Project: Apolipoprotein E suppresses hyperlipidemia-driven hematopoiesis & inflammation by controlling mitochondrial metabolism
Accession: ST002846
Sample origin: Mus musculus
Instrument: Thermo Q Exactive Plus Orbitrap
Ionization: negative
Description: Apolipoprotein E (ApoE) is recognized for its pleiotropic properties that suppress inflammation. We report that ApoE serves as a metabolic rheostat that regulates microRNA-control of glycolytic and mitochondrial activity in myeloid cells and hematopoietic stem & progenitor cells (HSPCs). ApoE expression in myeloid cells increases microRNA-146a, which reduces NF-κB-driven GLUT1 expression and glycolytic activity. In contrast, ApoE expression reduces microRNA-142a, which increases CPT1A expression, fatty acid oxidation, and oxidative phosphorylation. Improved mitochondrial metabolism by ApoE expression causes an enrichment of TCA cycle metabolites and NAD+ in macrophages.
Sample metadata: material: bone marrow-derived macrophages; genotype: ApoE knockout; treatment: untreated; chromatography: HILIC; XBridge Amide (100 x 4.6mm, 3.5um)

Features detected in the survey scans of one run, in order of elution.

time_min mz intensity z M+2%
11.44 217.0299 1.1e5 - -
11.44 421.0766 9.7e4 - -
11.44 172.0615 7.8e4 - -
11.44 323.0809 5.5e4 - -
11.44 323.0623 4.9e4 - -
11.44 119.0697 3.6e4 - -
11.47 308.0988 3.9e5 - -
11.47 99.0062 3.4e5 - -
11.47 197.0487 3.1e5 - -
11.47 307.0674 2.4e5 - -
11.47 222.0298 2.0e5 - -
11.47 351.1119 2.0e5 - -
11.47 236.0652 1.9e5 - -
11.47 422.1491 1.7e5 - -
11.47 144.0669 1.6e5 - -
11.47 201.0201 1.5e5 - -
11.47 390.1025 1.2e5 - -
11.47 299.0625 1.1e5 - -
11.47 247.9709 1.1e5 - -
11.47 227.0650 1.1e5 - -
11.47 283.0854 1.0e5 - -
11.47 403.0660 1.0e5 - -
11.47 201.0380 1.0e5 - -
11.47 257.0075 9.6e4 - -
11.47 345.0415 8.7e4 - -
11.47 171.0662 8.5e4 - -
11.47 186.0773 8.2e4 - -
11.47 412.0842 7.9e4 - -
11.47 458.1050 7.0e4 - -
11.47 117.9758 7.0e4 - -
11.47 272.0540 6.9e4 - -
11.47 241.0928 5.8e4 - -
11.47 317.0286 5.7e4 - -
11.47 142.1963 4.8e4 - -
11.49 65.0144 9.9e5 - -
11.49 376.1019 3.4e5 - -
11.49 120.0203 2.0e5 - -
11.49 197.0931 1.8e5 - -
11.49 160.0613 1.7e5 - -
11.49 137.0281 1.2e5 - -
11.49 148.0614 7.8e4 - -
11.49 317.0730 7.0e4 - -
11.49 268.1301 7.0e4 - -
11.49 119.0392 5.6e4 - -
11.49 367.1067 4.9e4 - -
11.49 87.0454 4.7e4 - -
11.49 242.0342 4.5e4 - -
11.49 253.0751 3.3e4 - -
11.52 141.0603 3.7e5 - -
11.52 163.0247 1.8e5 - -
11.52 239.1036 5.8e4 - -
11.52 360.9902 3.6e4 - -
11.55 323.0447 2.7e5 - -
11.55 168.0668 1.8e5 - -
11.55 117.0013 6.2e4 - -
11.55 274.1044 4.9e4 - -
11.55 121.0214 4.8e4 - -
11.55 493.1872 3.5e4 - -
11.55 91.0506 3.5e4 - -
11.55 363.9851 3.2e4 - -
11.55 418.9683 3.0e4 - -
11.58 65.0145 1.0e6 - -
11.58 141.0637 5.1e5 - -
11.58 143.9916 2.3e5 - -
11.58 301.1406 2.0e5 - -
11.58 141.0430 9.1e4 - -
11.58 241.1195 8.9e4 - -
11.58 254.9914 8.3e4 - -
11.58 310.1410 7.3e4 - -
11.58 158.9095 6.9e4 - -
11.58 60.0198 5.3e4 - -
11.58 335.1284 4.4e4 - -
11.58 314.1251 4.2e4 - -
11.58 275.0259 2.9e4 - -
11.61 154.0623 6.8e5 1 -
11.61 145.0615 1.8e5 - -
11.61 124.0075 1.7e5 - -
11.61 299.0065 1.7e5 - -
11.61 283.0287 1.0e5 - -
11.61 125.0356 5.8e4 - -
11.61 220.0827 5.2e4 - -
11.61 181.0423 5.0e4 - -
11.63 247.0934 4.3e5 1 -
11.63 269.0754 1.8e5 - -
11.63 118.0510 1.7e5 - -
11.63 351.0789 6.5e4 - -
11.63 102.0196 5.7e4 - -
11.63 141.0476 4.8e4 - -
11.63 222.0984 3.9e4 - -
11.66 82.0034 9.0e4 - -
11.66 118.9987 5.8e4 - -
11.66 233.1547 3.2e4 - -
11.66 428.0597 2.9e4 - -
11.69 119.0308 7.2e4 - -
11.69 98.9717 4.8e4 - -
11.72 69.0094 6.8e5 - -
11.72 258.0384 1.7e5 - -
11.72 346.0561 1.3e5 - -
11.72 280.0204 4.9e4 - -
11.72 436.1583 3.9e4 - -
11.72 199.1703 3.1e4 - -
11.74 133.0524 1.1e5 - -
11.74 304.1151 1.1e5 - -
11.74 217.0829 1.0e5 - -
11.74 96.0092 4.5e4 - -
11.74 239.0652 2.7e4 - -
11.77 149.0090 2.0e5 - -
11.80 321.1306 1.8e5 1 -
11.80 440.1324 4.1e4 - -
11.83 69.0095 7.3e5 - -
11.83 83.0254 6.5e5 1 -
11.83 225.0993 4.8e5 1 -
11.83 219.5627 1.5e5 - -
11.86 61.9883 7.3e5 - -
11.86 141.0379 1.5e5 - -
11.86 114.9364 1.2e5 - -
11.86 156.0435 5.3e4 - -
11.86 154.0371 4.9e4 - -
11.86 219.0874 4.4e4 - -
11.86 128.0718 3.9e4 - -
11.86 199.1343 3.2e4 - -
11.86 185.0570 2.8e4 - -
11.89 171.0065 7.8e5 1 -
11.89 170.9913 3.0e5 - -
11.89 389.1183 1.9e5 - -
11.89 203.0673 1.6e5 - -
11.89 253.0094 1.1e5 - -
11.89 252.9941 9.1e4 - -
11.89 274.9761 8.6e4 - -
11.89 356.9798 7.6e4 - -
11.89 558.0659 6.2e4 - -
11.89 158.9947 5.9e4 - -
11.89 146.9829 4.7e4 - -
11.89 192.9732 3.4e4 - -
11.91 140.9565 2.5e5 - -
11.91 277.0961 1.9e5 1 33
11.91 361.0552 1.5e5 - -
11.91 140.9997 1.4e5 - -
11.91 158.9114 1.1e5 - -
11.91 374.0768 1.0e5 - -
11.91 225.0489 5.8e4 - -
11.91 363.0519 5.8e4 - -
11.91 365.0736 5.6e4 - -
11.91 346.1177 4.8e4 - -
11.91 191.1079 4.6e4 - -
11.91 184.0383 4.5e4 - -
11.91 348.1335 4.2e4 - -
11.91 343.0916 4.2e4 - -
11.91 239.1290 3.4e4 - -
11.91 396.0586 3.2e4 - -
11.91 140.0120 3.1e4 - -
11.91 239.1152 2.9e4 - -
11.94 88.9883 9.1e5 1 -
11.94 141.0790 2.2e5 - -
11.94 121.9440 9.7e4 - -
11.94 170.0463 9.5e4 - -
11.94 217.0485 9.3e4 - -
11.94 310.9947 5.6e4 - -
11.94 167.8776 5.5e4 - -
11.94 233.0780 5.3e4 - -
11.94 141.0540 5.0e4 - -
11.94 304.1070 3.9e4 - -
11.94 219.0456 3.7e4 - -
11.94 165.0406 3.6e4 - -
11.94 195.0513 3.0e4 - -
11.94 275.0801 3.0e4 - -
11.94 213.0174 2.9e4 - -
11.94 290.0801 2.8e4 - -
11.97 119.9470 2.9e5 - -
11.97 160.9114 1.4e5 - -
11.97 114.9363 1.2e5 - -
11.97 146.9656 1.0e5 - -
11.97 211.0337 7.5e4 - -
11.97 189.0518 6.2e4 - -
11.97 135.0303 6.0e4 - -
11.97 294.0830 5.9e4 - -
11.97 127.0148 4.6e4 - -
11.97 140.9842 3.2e4 - -
11.97 170.9789 3.1e4 - -
11.97 241.2170 3.1e4 - -
11.97 235.9736 2.8e4 - -
11.97 171.1391 2.8e4 - -
12.00 85.0047 1.8e5 - -
12.00 171.0411 1.3e5 - -
12.00 429.0583 4.8e4 - -
12.00 140.8953 4.7e4 - -
12.00 168.9909 4.4e4 - -
12.00 451.1225 4.3e4 - -
12.00 142.9959 3.8e4 - -
12.00 60.9930 2.8e4 - -
12.03 141.0773 2.0e5 - -
12.03 397.0319 5.6e4 - -
12.03 312.9918 4.3e4 - -
12.03 316.1157 3.2e4 - -
12.03 80.9171 2.7e4 - -
12.06 128.0101 9.8e4 - -
12.06 125.9004 9.5e4 - -
12.06 140.9925 4.9e4 - -
12.06 169.8775 4.3e4 - -
12.06 217.0718 3.0e4 - -
12.06 99.0087 2.9e4 - -
12.08 114.9363 1.2e5 - -
12.08 399.0290 4.7e4 - -
12.11 141.0609 2.1e5 - -
12.11 140.9553 1.7e5 - -
12.11 418.0932 9.8e4 - -
12.11 154.9967 6.4e4 - -
12.11 243.0460 5.9e4 - -
12.11 158.9948 4.3e4 - -
12.11 141.0550 3.7e4 - -
12.11 413.0533 3.6e4 - -
12.11 297.0222 3.3e4 - -
12.11 314.0833 2.8e4 - -
12.14 293.0286 7.8e5 1 44
12.14 190.9704 1.6e5 - -
12.14 227.0594 6.7e4 - -
12.14 275.0180 3.9e4 - -
12.14 373.0034 3.8e4 - -
12.14 320.0479 3.5e4 - -
12.14 352.9958 3.2e4 - -
12.14 304.0263 3.2e4 - -
12.14 351.1119 2.9e4 - -
12.14 442.1424 2.9e4 - -
12.14 167.0382 2.8e4 - -
12.17 662.1044 1.1e6 1 5
12.17 323.0289 6.9e5 1 -
12.17 277.0072 5.2e5 - -
12.17 279.0043 3.4e5 - -
12.17 744.1087 2.0e5 1 -
12.17 275.0358 2.0e5 - -
12.17 540.0538 1.2e5 - -
12.17 198.9904 1.1e5 - -
12.17 371.1051 1.1e5 - -
12.17 398.1049 8.7e4 - -
12.17 185.0456 7.5e4 - -
12.17 371.0061 6.7e4 - -
12.17 405.0323 6.5e4 - -
12.17 342.0787 5.8e4 - -
12.17 273.0567 5.1e4 - -
12.17 373.1021 4.5e4 - -
12.17 400.1016 3.6e4 - -
12.17 176.0008 3.1e4 - -
12.17 157.9973 2.9e4 - -
12.17 303.0673 2.8e4 - -
12.17 219.0873 2.8e4 - -
12.20 606.0755 8.3e5 1 5
12.20 302.5337 3.4e5 - -
12.20 628.0593 2.5e5 1 -
12.20 300.0676 6.5e4 - -
12.20 277.0328 6.2e4 - -
12.20 710.0636 5.1e4 - -
12.20 303.0356 4.8e4 - -
12.20 143.0235 4.0e4 - -
12.20 147.0122 3.5e4 - -
12.20 155.0539 2.9e4 - -
12.20 644.0334 2.9e4 - -
12.23 94.9906 5.7e5 - -
12.23 92.9280 5.5e5 - -
12.23 94.9251 3.2e5 - -
12.23 91.0303 2.5e5 - -
12.23 96.9874 2.4e5 - -
12.23 281.0013 7.2e4 - -
12.23 254.9744 6.5e4 - -
12.23 60.0199 5.4e4 - -
12.23 96.9220 5.2e4 - -
12.23 310.9484 3.4e4 - -
12.23 134.0360 3.0e4 - -
12.23 427.0156 2.7e4 - -
12.23 315.0676 2.7e4 - -
12.26 160.9076 3.8e5 - -
12.26 114.9196 1.3e5 - -
12.26 215.9256 1.2e5 - -
12.26 127.8974 9.2e4 - -
12.26 193.8788 9.1e4 - -
12.26 159.9133 4.3e4 - -
12.26 137.0245 4.0e4 - -
12.26 82.0414 3.2e4 - -
12.26 169.0870 2.9e4 - -
12.26 234.0983 2.7e4 - -
12.29 192.9676 9.6e4 - -
12.29 61.0203 6.1e4 - -
12.29 141.8946 5.2e4 - -
12.29 176.0046 2.9e4 - -
12.29 173.0822 2.7e4 - -
12.32 140.6712 1.7e5 - -
12.32 141.0373 1.0e5 - -
12.32 182.9216 4.8e4 - -
12.32 143.0362 4.0e4 - -
12.32 256.8086 3.1e4 - -
12.34 112.9225 8.1e5 - -
12.34 123.9021 6.6e5 - -
12.34 114.9207 2.9e5 - -
12.34 125.9002 2.3e5 - -
12.34 155.8741 1.7e5 - -
12.34 116.9178 1.3e5 - -
12.34 180.9236 9.4e4 - -
12.34 481.1072 8.8e4 - -
12.34 157.8719 8.3e4 - -
12.34 224.8035 6.9e4 - -
12.34 236.7591 5.4e4 - -
12.34 139.0232 3.8e4 - -
12.34 195.8762 3.3e4 - -
12.34 140.0122 3.1e4 - -
12.34 159.8692 2.7e4 - -
12.38 140.9723 2.3e5 - -
12.38 236.9529 2.1e5 - -
12.38 140.9564 1.4e5 - -
12.38 141.0792 1.4e5 - -
12.38 176.9973 6.0e4 - -
12.38 259.0410 5.1e4 - -
12.38 237.9525 3.1e4 - -
12.38 133.0408 2.9e4 - -
12.38 395.1499 2.8e4 - -
12.40 116.9286 4.3e5 - -
12.40 98.9718 1.3e5 - -
12.40 158.9948 4.2e4 - -
12.40 227.2018 3.0e4 - -
12.43 124.9995 9.0e4 - -
12.43 253.9776 4.3e4 - -
12.46 252.9785 5.2e5 - -
12.46 120.0383 4.4e5 - -
12.46 212.9272 1.7e5 - -
12.46 319.0081 1.1e5 - -
12.46 176.9493 8.9e4 - -
12.46 330.9561 6.9e4 - -
12.46 219.0623 5.9e4 - -
12.46 547.1210 4.8e4 - -
12.46 354.9847 4.7e4 - -
12.46 290.9050 3.9e4 - -
12.46 137.0278 3.7e4 - -
12.49 132.9529 3.5e5 - -
12.49 635.1251 2.2e5 1 -
12.49 334.1260 2.2e5 1 -
12.49 333.0595 1.9e5 - -
12.49 328.9591 1.7e5 - -
12.49 221.8006 1.7e5 - -
12.49 211.9311 1.1e5 - -
12.49 717.1299 6.9e4 - -
12.49 327.0676 4.7e4 - -
12.49 155.2024 2.9e4 - -
12.52 116.9286 9.4e5 - -
12.52 286.9121 6.3e5 - -
12.52 209.9343 2.6e5 - -
12.55 147.0299 9.3e5 1 -
12.55 163.0249 8.4e5 - -
12.55 115.0037 5.4e5 - -
12.55 195.9059 4.7e5 - -
12.55 217.0718 4.0e5 - -
12.55 201.0405 2.8e5 - -
12.55 112.0405 2.5e5 - -
12.55 273.0381 2.5e5 - -
12.55 261.0615 2.4e5 - -
12.55 177.0404 2.4e5 - -
12.55 235.0459 2.4e5 - -
12.55 190.0181 2.1e5 - -
12.55 143.0348 2.1e5 - -
12.55 175.0611 1.8e5 - -
12.55 193.0354 1.6e5 - -
12.55 215.0561 1.6e5 - -
12.55 191.0560 1.4e5 - -
12.55 196.9026 1.3e5 - -
12.55 187.0614 1.3e5 - -
12.55 275.0773 1.2e5 - -
12.55 247.0824 1.2e5 - -
12.55 298.9222 1.1e5 - -
12.55 207.0512 9.3e4 - -
12.55 111.0088 8.3e4 - -
12.55 125.0246 7.8e4 - -
12.55 154.9952 7.7e4 - -
12.55 234.9213 5.1e4 - -
12.55 342.8767 4.5e4 - -
12.58 270.9253 9.1e5 - -
12.58 247.0460 8.9e5 - -
12.58 233.0303 8.1e5 - -
12.58 200.9452 7.9e5 - -
12.58 231.0510 7.6e5 - -
12.58 118.9987 7.3e5 - -
12.58 245.0303 5.5e5 - -
12.58 238.8916 5.0e5 - -
12.58 135.8948 4.6e5 - -
12.58 259.0459 4.6e5 - -
12.58 187.0250 4.3e5 - -
12.58 239.0231 4.0e5 - -
12.58 143.0715 2.8e5 - -
12.58 97.9593 2.8e5 - -
12.58 260.8733 2.5e5 - -
12.58 154.9188 2.4e5 - -
12.58 60.9930 2.3e5 - -
12.58 132.9002 2.2e5 - -
12.58 232.8833 2.1e5 - -
12.58 158.9392 2.0e5 - -
12.58 245.0666 1.9e5 - -
12.58 272.8832 1.9e5 - -
12.58 282.9483 1.9e5 - -
12.58 216.9186 1.8e5 - -
12.58 137.8920 1.6e5 - -
12.58 192.9116 1.5e5 - -
12.58 336.8592 1.2e5 - -
12.58 269.0336 1.1e5 - -
12.58 225.7960 1.1e5 - -
